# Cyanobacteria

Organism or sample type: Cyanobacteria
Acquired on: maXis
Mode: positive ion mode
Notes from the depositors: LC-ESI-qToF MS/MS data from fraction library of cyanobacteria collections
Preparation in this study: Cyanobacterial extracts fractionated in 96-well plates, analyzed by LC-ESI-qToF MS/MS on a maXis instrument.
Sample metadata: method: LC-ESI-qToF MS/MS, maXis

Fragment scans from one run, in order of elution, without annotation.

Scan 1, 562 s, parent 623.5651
large [10-100%] | 620.263,608.443,606.269,605.271,577.268,574.256,551.262,545.252,516.252,498.197,488.447,476.227,276.201,251.091

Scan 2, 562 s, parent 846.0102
large [10-100%] | 844.484,843.486,842.487,808.513,807.506,806.549,805.515,802.464,787.488,693.419,498.312,497.313,364.310,115.035

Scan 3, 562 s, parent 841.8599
large [10-100%] | 839.548,839.481,807.517,806.520,805.501,803.490,694.403,693.429,497.308,337.149,226.945,184.065,170.924,158.961

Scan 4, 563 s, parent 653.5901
large [10-100%] | 651.275,567.252,566.246,565.245,480.249,465.227
small [0-10%] | 651.439,622.398,621.267,580.263,521.258,505.261,503.247,466.227

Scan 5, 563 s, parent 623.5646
large [10-100%] | 621.523,621.265,620.492,620.399,620.251,573.237,551.247,545.258,492.254,478.248,284.262,232.101,185.131,117.074

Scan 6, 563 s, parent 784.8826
large [10-100%] | 595.501,572.345,537.370,495.302,395.304,313.269,273.193,257.226,255.184,231.126,215.184,193.162,177.129,103.071

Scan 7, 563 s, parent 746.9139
large [10-100%] | 710.384,709.383,585.447,549.485,498.306,497.307,496.287,495.291,469.277,314.275,313.274,311.258,243.083,185.042

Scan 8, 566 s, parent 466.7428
large [10-100%] | 464.804,451.332,448.341,412.261,384.761,377.222,332.177,290.025,270.310,249.175,242.285,135.013,109.031,105.068

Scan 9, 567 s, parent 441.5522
large [10-100%] | 439.339,432.875,421.397,385.768,384.757,384.248,356.235,328.170,321.211,293.191,284.138,223.161,156.109,133.096

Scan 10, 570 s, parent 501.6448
large [10-100%] | 499.274,497.578,491.326,424.146,388.858,326.118,320.872,271.079,259.077,253.192,226.946,184.891,184.087,98.031

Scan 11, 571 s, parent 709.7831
large [10-100%] | 707.482,707.234,667.422,641.364,503.777,495.570,478.789,467.544,465.333,316.184,263.261,257.127,250.077,236.145

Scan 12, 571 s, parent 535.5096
large [10-100%] | 533.250,532.349,520.492,516.522,508.272,507.277,507.230,463.273,449.253,447.216,436.249,435.267,404.207,264.266

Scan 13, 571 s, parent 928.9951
large [10-100%] | 927.337,838.020,789.538,787.007,761.445,751.530,739.467,517.287,403.248,313.276,277.234,253.008,216.137,107.083

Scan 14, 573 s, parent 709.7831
large [10-100%] | 707.560,707.479,707.408,706.476,690.361,612.184,474.377,467.537,454.263,369.245,313.269,265.146,236.150,144.106

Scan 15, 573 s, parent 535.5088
large [10-100%] | 533.413,533.252,507.274,506.234,447.216,435.248,370.336,327.302,282.277,262.265,226.952,190.874,170.877,139.059

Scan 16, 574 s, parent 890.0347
large [10-100%] | 887.563,848.446,753.533,752.529,751.533,725.312,609.290,591.266,584.256,583.254,531.231,497.302,495.299,313.258

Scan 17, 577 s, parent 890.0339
large [10-100%] | 887.570,886.556,885.558,874.427,765.353,753.551,752.537,751.535,609.273,592.261,591.260,583.250,467.549,90.983

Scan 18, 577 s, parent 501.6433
large [10-100%] | 499.499,499.362,487.853,466.817,466.323,422.677,397.358,384.753,362.937,335.182,226.956,204.150,158.961,131.072

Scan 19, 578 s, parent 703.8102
large [10-100%] | 701.472,698.516,671.498,546.564,522.842,500.210,430.911,422.295,252.275,235.103,207.103,200.135,177.015,161.052

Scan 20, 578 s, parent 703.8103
large [10-100%] | 701.588,701.389,700.577,700.452,528.449,449.319,430.915,362.923,333.233,271.201,226.953,205.000,158.963,155.071

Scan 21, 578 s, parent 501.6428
large [10-100%] | 499.357,483.491,465.383,461.323,414.373,412.221,403.400,367.256,362.179,333.193,301.208,253.173,226.950,199.179

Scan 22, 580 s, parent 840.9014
large [10-100%] | 838.594,837.594,837.536,775.539,703.707,652.426,651.402,626.400,625.393,566.923,482.555,236.047,226.949,107.089

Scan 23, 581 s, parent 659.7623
large [10-100%] | 657.433,656.483,656.430,638.418,566.766,495.877,451.338,448.358,425.365,375.196,277.221,264.269,219.019,176.106

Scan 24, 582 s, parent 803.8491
large [10-100%] | 801.549,798.938,764.546,739.479,521.278,498.315,497.305,474.320,427.123,313.275,294.061,273.200,229.131,226.959

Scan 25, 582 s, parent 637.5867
large [10-100%] | 635.507,635.418,619.281,606.894,565.285,560.236,551.278,535.272,499.221,478.220,477.220,466.238,430.934,255.054

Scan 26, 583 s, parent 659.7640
large [10-100%] | 657.533,657.360,656.469,575.329,521.177,494.773,467.071,335.266,314.301,287.151,280.227,255.210,235.200,156.104

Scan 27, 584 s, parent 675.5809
large [10-100%] | 643.247,615.258,589.271,588.266,587.260,585.241,584.235,574.258,573.246,566.282,565.276,555.236,529.251,501.221

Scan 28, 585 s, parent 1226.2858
large [10-100%] | 677.286,676.279,675.277
small [0-10%] | 808.537,751.524,678.294,675.039,574.456,573.449,569.335,498.924,498.893,226.944,165.126

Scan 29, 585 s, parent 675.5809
large [10-100%] | 643.253,616.264,615.251,589.275,588.266,587.262,585.236,584.237,583.233,574.249,573.246,566.278,565.281,529.255

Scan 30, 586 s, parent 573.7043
large [10-100%] | 571.836,570.308,565.387,556.269,527.401,433.413,421.234,382.379,280.270,238.954,235.097,200.127,173.132,169.190
